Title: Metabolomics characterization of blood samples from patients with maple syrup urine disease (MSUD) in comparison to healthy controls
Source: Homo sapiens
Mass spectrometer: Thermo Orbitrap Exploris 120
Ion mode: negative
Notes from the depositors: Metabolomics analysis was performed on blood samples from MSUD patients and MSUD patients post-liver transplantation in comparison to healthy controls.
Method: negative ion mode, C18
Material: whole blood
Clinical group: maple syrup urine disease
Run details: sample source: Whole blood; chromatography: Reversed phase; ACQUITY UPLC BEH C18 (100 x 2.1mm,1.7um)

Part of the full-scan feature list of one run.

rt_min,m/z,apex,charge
0.55,197.9399,1.5e5,-
0.55,360.9708,1.4e5,-
0.55,136.0278,1.3e5,-
0.55,330.9854,1.2e5,-
0.55,284.8937,1.2e5,-
0.55,341.0061,1.0e5,-
0.56,434.9480,3.5e5,-
0.56,112.8961,3.3e5,-
0.56,205.0353,3.2e5,-
0.56,328.1073,1.9e5,-
0.56,282.8964,1.8e5,-
0.56,412.9011,1.5e5,-
0.56,256.7672,1.5e5,-
0.56,112.8972,1.3e5,-
0.56,218.0224,1.3e5,-
0.56,330.8797,1.1e5,-
0.56,315.0949,1.0e5,-
0.56,329.0305,4.8e5,-
0.56,263.0409,3.9e5,-
0.56,142.9986,3.7e5,-
0.56,320.9971,3.6e5,-
0.56,120.9278,3.4e5,-
0.56,194.9466,2.7e5,-
0.56,160.0377,2.5e5,-
0.56,314.8849,2.4e5,-
0.56,366.9863,1.8e5,-
0.56,436.9066,1.7e5,-
0.56,182.8345,1.6e5,-
0.56,209.0043,1.6e5,-
0.56,229.0577,1.6e5,-
0.56,483.9340,1.5e5,-
0.56,257.9344,1.4e5,-
0.56,101.9338,1.4e5,-
0.56,141.0133,1.3e5,-
0.56,316.8825,1.3e5,-
0.56,396.8878,1.2e5,-
0.56,256.9660,1.1e5,-
0.56,524.8544,9.5e4,-
0.56,202.0123,9.2e4,-
0.56,500.8100,8.8e4,-
0.56,374.8407,8.7e4,-
0.56,347.0031,8.2e4,-
0.56,216.9077,7.9e4,-
0.56,219.9785,7.6e4,-
0.56,398.8853,7.4e4,-
0.56,67.2721,5.7e4,-
0.56,271.1035,7.1e5,1
0.56,187.0014,6.4e5,-
0.56,254.9679,6.2e5,-
0.56,102.9568,5.3e5,-
0.56,338.1458,3.8e5,-
0.56,148.0438,3.6e5,-
0.56,199.0588,3.4e5,-
0.56,170.9022,3.3e5,-
0.56,329.1091,3.0e5,-
0.56,298.1145,2.7e5,-
0.56,369.9830,2.6e5,-
0.56,332.6969,2.1e5,-
0.56,104.9539,2.0e5,-
0.56,288.8822,1.9e5,-
0.56,306.9815,1.6e5,-
0.56,428.8750,1.6e5,-
0.56,334.6942,1.6e5,-
0.56,418.9747,1.5e5,-
0.56,178.9727,1.5e5,-
0.56,314.9240,1.4e5,-
0.56,412.8620,1.4e5,-
0.56,323.0985,1.3e5,-
0.56,330.6999,1.2e5,-
0.56,364.8117,1.2e5,-
0.56,300.7490,1.2e5,-
0.56,290.8405,1.1e5,-
0.56,172.0018,1.1e5,-
0.56,392.9375,1.0e5,-
0.56,310.9345,1.0e5,-
0.56,305.0232,9.9e4,-
0.56,408.9116,9.5e4,-
0.56,191.9837,9.2e4,-
0.56,221.9844,9.0e4,-
0.56,315.0505,9.0e4,-
0.56,474.9219,8.4e4,-
0.56,221.9760,8.4e4,-
0.56,290.8613,8.2e4,-
0.56,136.9416,7.8e4,-
0.56,502.8073,7.7e4,-
0.56,436.9460,7.6e4,-
0.56,362.8145,7.6e4,-
0.56,606.0744,7.2e4,-
0.56,486.8335,7.0e4,-
0.56,360.8225,6.8e4,-
0.57,302.9080,7.2e5,-
0.57,215.0732,6.5e5,1
0.57,118.9695,6.3e5,-
0.57,328.9006,5.3e5,-
0.57,376.9447,5.1e5,-
0.57,168.9907,4.2e5,-
0.57,146.9830,3.5e5,-
0.57,276.0773,3.2e5,-
0.57,245.0433,2.9e5,-
0.57,258.7642,2.8e5,-
